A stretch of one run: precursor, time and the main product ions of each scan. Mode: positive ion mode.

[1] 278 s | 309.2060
mz=57.034 int=15.6
mz=67.055 int=7.5
mz=81.070 int=8.9
mz=85.065 int=22.9
mz=93.070 int=7.2
mz=95.050 int=22.2
mz=95.086 int=2.9
mz=107.086 int=5.6
mz=109.065 int=11.5
mz=113.060 int=100.0
mz=121.101 int=2.9
mz=131.086 int=3.0
mz=133.101 int=2.9
mz=135.080 int=15.5

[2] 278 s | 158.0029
mz=55.935 int=12.4
mz=74.938 int=8.5
mz=76.933 int=3.8
mz=78.998 int=19.5
mz=97.008 int=31.0
mz=102.092 int=4.0
mz=106.992 int=98.9
mz=115.964 int=24.8
mz=117.960 int=12.7
mz=125.003 int=100.0
mz=128.951 int=15.4
mz=133.975 int=4.2
mz=135.945 int=8.3
mz=146.961 int=4.2

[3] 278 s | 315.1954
mz=81.070 int=28.1
mz=95.050 int=51.5
mz=95.086 int=37.4
mz=109.029 int=47.1
mz=123.080 int=30.8
mz=137.060 int=24.8
mz=159.117 int=49.5
mz=161.096 int=50.5
mz=177.091 int=35.7
mz=177.127 int=33.7
mz=187.112 int=45.7
mz=201.128 int=24.1
mz=213.091 int=100.0
mz=255.138 int=48.4

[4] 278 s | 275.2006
mz=67.055 int=33.5
mz=79.055 int=26.8
mz=81.070 int=52.6
mz=91.055 int=58.9
mz=93.070 int=47.0
mz=95.086 int=41.9
mz=105.070 int=82.8
mz=107.086 int=35.7
mz=119.086 int=86.3
mz=121.101 int=33.4
mz=133.101 int=100.0
mz=145.101 int=30.6
mz=147.117 int=76.2
mz=275.200 int=62.4

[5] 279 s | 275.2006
mz=67.055 int=31.8
mz=81.070 int=53.5
mz=91.055 int=42.3
mz=93.070 int=35.2
mz=95.086 int=33.1
mz=105.070 int=79.4
mz=107.086 int=32.3
mz=119.086 int=83.9
mz=121.101 int=25.5
mz=133.101 int=100.0
mz=145.101 int=32.3
mz=147.117 int=74.6
mz=159.117 int=25.8
mz=275.200 int=85.7

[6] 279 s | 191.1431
mz=69.034 int=26.1
mz=69.070 int=12.4
mz=81.070 int=10.6
mz=95.086 int=11.1
mz=105.963 int=9.1
mz=107.086 int=19.0
mz=121.101 int=17.2
mz=131.086 int=16.9
mz=133.101 int=16.1
mz=135.080 int=24.1
mz=147.117 int=9.9
mz=149.096 int=17.5
mz=173.132 int=35.4
mz=191.143 int=100.0

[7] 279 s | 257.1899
mz=67.055 int=25.6
mz=117.070 int=31.4
mz=131.086 int=69.9
mz=143.085 int=29.5
mz=145.101 int=100.0
mz=157.101 int=54.9
mz=159.117 int=72.0
mz=171.117 int=44.0
mz=173.132 int=35.4
mz=183.117 int=38.2
mz=185.132 int=37.5
mz=197.132 int=28.0
mz=239.180 int=44.5
mz=257.190 int=80.6

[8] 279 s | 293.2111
mz=67.055 int=36.4
mz=69.071 int=26.6
mz=79.055 int=26.0
mz=81.070 int=100.0
mz=93.070 int=37.3
mz=95.086 int=40.5
mz=105.070 int=32.3
mz=107.086 int=29.3
mz=109.065 int=44.3
mz=109.101 int=30.2
mz=119.086 int=38.1
mz=121.101 int=28.9
mz=133.101 int=36.8
mz=275.200 int=28.6

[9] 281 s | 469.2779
mz=96.019 int=13.1
mz=97.026 int=20.4
mz=113.021 int=9.0
mz=156.039 int=100.0
mz=169.047 int=57.5
mz=183.063 int=7.5
mz=239.125 int=29.8
mz=240.131 int=17.1
mz=253.141 int=7.1
mz=281.135 int=7.1
mz=283.151 int=27.0
mz=325.162 int=54.9
mz=326.169 int=90.6
mz=327.177 int=51.3

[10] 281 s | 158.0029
mz=55.935 int=11.4
mz=74.938 int=10.3
mz=76.933 int=4.0
mz=78.998 int=17.0
mz=97.008 int=31.0
mz=102.092 int=3.8
mz=106.992 int=92.4
mz=115.964 int=24.2
mz=117.960 int=12.6
mz=125.003 int=100.0
mz=128.951 int=15.8
mz=133.975 int=3.9
mz=135.945 int=6.9
mz=146.961 int=4.6

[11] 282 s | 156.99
mz=72.938 int=2.1
mz=74.938 int=30.2
mz=78.998 int=13.4
mz=92.948 int=10.2
mz=97.008 int=22.6
mz=106.992 int=66.5
mz=110.072 int=2.5
mz=113.964 int=2.2
mz=115.964 int=100.0
mz=125.003 int=73.9
mz=126.955 int=2.0
mz=133.975 int=16.7
mz=142.078 int=2.3

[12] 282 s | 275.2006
mz=67.055 int=32.9
mz=79.055 int=26.7
mz=81.070 int=46.4
mz=91.055 int=48.8
mz=93.070 int=44.9
mz=95.086 int=35.5
mz=105.070 int=83.8
mz=107.086 int=31.8
mz=119.086 int=85.1
mz=121.101 int=32.0
mz=133.101 int=100.0
mz=145.101 int=30.6
mz=147.117 int=71.5
mz=275.200 int=60.1

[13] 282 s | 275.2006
mz=67.055 int=23.7
mz=81.070 int=40.8
mz=91.055 int=52.1
mz=93.070 int=27.3
mz=95.086 int=29.2
mz=105.070 int=85.3
mz=107.086 int=26.3
mz=119.086 int=78.7
mz=131.086 int=23.2
mz=133.101 int=100.0
mz=145.101 int=27.5
mz=147.117 int=66.8
mz=159.117 int=23.0
mz=275.200 int=78.4

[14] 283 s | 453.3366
mz=63.959 int=43.6
mz=95.086 int=39.7
mz=107.086 int=45.4
mz=119.086 int=56.0
mz=121.102 int=36.8
mz=133.101 int=43.0
mz=145.101 int=51.1
mz=147.117 int=46.6
mz=159.117 int=50.9
mz=175.148 int=33.6
mz=187.148 int=67.4
mz=189.164 int=82.7
mz=201.164 int=100.0
mz=205.159 int=49.0

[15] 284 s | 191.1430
mz=69.034 int=9.6
mz=83.049 int=11.3
mz=105.963 int=15.2
mz=107.086 int=24.6
mz=121.101 int=17.7
mz=131.086 int=15.4
mz=133.101 int=15.4
mz=135.081 int=18.4
mz=145.101 int=10.6
mz=147.116 int=9.7
mz=149.133 int=9.4
mz=163.028 int=9.6
mz=173.133 int=30.1
mz=191.143 int=100.0

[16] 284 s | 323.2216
mz=67.055 int=7.5
mz=69.071 int=7.7
mz=81.070 int=13.6
mz=93.070 int=7.4
mz=95.086 int=10.7
mz=97.065 int=8.0
mz=107.086 int=5.7
mz=121.101 int=5.8
mz=179.107 int=6.6
mz=221.153 int=25.5
mz=277.216 int=45.7
mz=305.211 int=100.0
mz=306.214 int=10.5
mz=323.221 int=8.7

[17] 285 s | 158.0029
mz=55.935 int=12.1
mz=74.938 int=8.6
mz=76.933 int=4.7
mz=78.998 int=17.7
mz=97.008 int=31.3
mz=102.092 int=4.2
mz=106.992 int=98.3
mz=115.964 int=22.9
mz=117.960 int=12.8
mz=125.003 int=100.0
mz=128.951 int=15.6
mz=133.975 int=4.0
mz=135.945 int=7.0
mz=146.961 int=4.2

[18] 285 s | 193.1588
mz=55.055 int=13.3
mz=67.055 int=11.1
mz=85.065 int=32.5
mz=93.070 int=27.3
mz=95.086 int=17.2
mz=99.081 int=100.0
mz=107.086 int=27.7
mz=109.101 int=59.5
mz=119.086 int=12.9
mz=133.101 int=20.9
mz=135.117 int=40.6
mz=137.096 int=24.6
mz=175.148 int=11.9
mz=193.159 int=72.7

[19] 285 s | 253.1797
mz=81.070 int=7.4
mz=85.065 int=11.7
mz=93.070 int=39.2
mz=95.086 int=9.7
mz=99.081 int=100.0
mz=107.086 int=35.1
mz=109.101 int=24.5
mz=119.086 int=9.4
mz=125.096 int=7.2
mz=133.101 int=11.6
mz=135.117 int=64.0
mz=137.096 int=15.0
mz=175.148 int=9.4
mz=193.159 int=29.4

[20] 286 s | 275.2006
mz=55.055 int=26.4
mz=67.055 int=25.1
mz=79.055 int=22.7
mz=81.070 int=36.6
mz=91.055 int=49.1
mz=93.070 int=33.0
mz=95.086 int=27.6
mz=105.070 int=80.8
mz=107.086 int=32.4
mz=119.086 int=72.0
mz=133.101 int=100.0
mz=145.101 int=26.6
mz=147.117 int=63.8
mz=275.200 int=68.4

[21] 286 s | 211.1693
mz=55.055 int=21.7
mz=69.071 int=32.9
mz=83.086 int=37.2
mz=85.065 int=35.9
mz=95.086 int=36.8
mz=97.065 int=14.6
mz=99.081 int=97.1
mz=107.086 int=16.2
mz=109.101 int=74.9
mz=135.117 int=22.1
mz=137.096 int=22.0
mz=151.148 int=22.4
mz=153.127 int=100.0
mz=193.159 int=16.3

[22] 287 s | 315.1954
mz=95.050 int=100.0
mz=95.086 int=56.2
mz=109.029 int=89.7
mz=109.065 int=34.9
mz=123.081 int=64.6
mz=135.080 int=38.8
mz=137.060 int=35.0
mz=159.117 int=82.1
mz=161.096 int=78.3
mz=177.091 int=58.6
mz=177.127 int=50.0
mz=187.112 int=85.4
mz=187.148 int=39.0
mz=201.127 int=38.3

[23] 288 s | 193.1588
mz=55.055 int=11.9
mz=81.070 int=14.2
mz=85.065 int=32.7
mz=93.070 int=31.2
mz=95.086 int=20.4
mz=99.081 int=100.0
mz=107.086 int=32.7
mz=109.101 int=59.9
mz=119.086 int=17.0
mz=133.101 int=29.3
mz=135.117 int=49.4
mz=137.096 int=36.8
mz=175.148 int=20.4
mz=193.159 int=89.9

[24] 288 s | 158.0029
mz=55.935 int=10.9
mz=74.938 int=9.0
mz=76.934 int=4.2
mz=78.998 int=18.4
mz=97.008 int=30.3
mz=102.092 int=4.3
mz=106.992 int=95.9
mz=115.964 int=23.7
mz=117.960 int=12.0
mz=125.003 int=100.0
mz=128.951 int=14.4
mz=133.975 int=4.2
mz=135.945 int=7.0
mz=146.961 int=3.6

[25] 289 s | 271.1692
mz=67.055 int=36.1
mz=93.070 int=39.0
mz=105.070 int=38.5
mz=107.086 int=36.9
mz=109.065 int=70.1
mz=109.101 int=52.1
mz=135.081 int=54.9
mz=145.100 int=38.4
mz=169.101 int=38.6
mz=171.117 int=90.8
mz=195.117 int=85.8
mz=211.148 int=44.4
mz=213.127 int=100.0
mz=271.169 int=33.6

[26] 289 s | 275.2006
mz=67.055 int=21.4
mz=81.070 int=28.1
mz=91.055 int=43.8
mz=93.070 int=25.7
mz=95.086 int=24.7
mz=105.070 int=73.1
mz=107.086 int=28.3
mz=119.086 int=74.9
mz=131.086 int=25.4
mz=133.101 int=100.0
mz=145.101 int=26.3
mz=147.117 int=66.1
mz=159.117 int=21.6
mz=275.200 int=72.6

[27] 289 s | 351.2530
mz=79.055 int=51.1
mz=81.070 int=83.3
mz=93.070 int=100.0
mz=95.086 int=62.2
mz=105.070 int=55.8
mz=107.086 int=73.0
mz=119.086 int=79.4
mz=121.101 int=75.2
mz=133.101 int=74.2
mz=135.117 int=90.9
mz=137.060 int=82.8
mz=147.117 int=82.2
mz=161.132 int=64.0
mz=259.205 int=94.6

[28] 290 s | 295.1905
mz=67.055 int=11.8
mz=69.070 int=9.1
mz=79.055 int=9.9
mz=81.070 int=17.8
mz=83.086 int=7.3
mz=93.070 int=8.8
mz=95.086 int=12.2
mz=107.086 int=18.9
mz=109.101 int=8.4
mz=111.044 int=11.2
mz=121.102 int=9.2
mz=133.101 int=7.2
mz=137.060 int=100.0
mz=175.148 int=7.3

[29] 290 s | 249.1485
mz=79.055 int=10.4
mz=81.070 int=13.1
mz=93.070 int=8.1
mz=95.086 int=6.9
mz=107.086 int=18.6
mz=109.065 int=6.9
mz=111.044 int=9.7
mz=121.101 int=9.6
mz=135.080 int=6.1
mz=137.060 int=100.0
mz=151.075 int=4.5
mz=179.070 int=12.7
mz=185.132 int=5.2
mz=231.138 int=19.2

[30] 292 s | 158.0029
mz=55.935 int=10.5
mz=74.938 int=11.6
mz=76.933 int=4.3
mz=78.997 int=20.0
mz=92.948 int=3.3
mz=97.008 int=31.2
mz=102.092 int=4.4
mz=106.992 int=93.9
mz=115.964 int=27.6
mz=117.960 int=14.9
mz=125.003 int=100.0
mz=128.951 int=12.9
mz=133.975 int=5.0
mz=135.945 int=6.3

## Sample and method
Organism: Euphorbiaceae
MS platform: Q-Exactive Plus
Preparation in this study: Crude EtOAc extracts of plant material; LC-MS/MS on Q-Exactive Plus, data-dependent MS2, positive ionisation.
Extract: ethyl acetate
Material: plant crude extract
Setting: New Caledonia
Method: Q-Exactive Plus, ddMS2, positive mode
Study: New Caledonian Euphorbiaceae part2
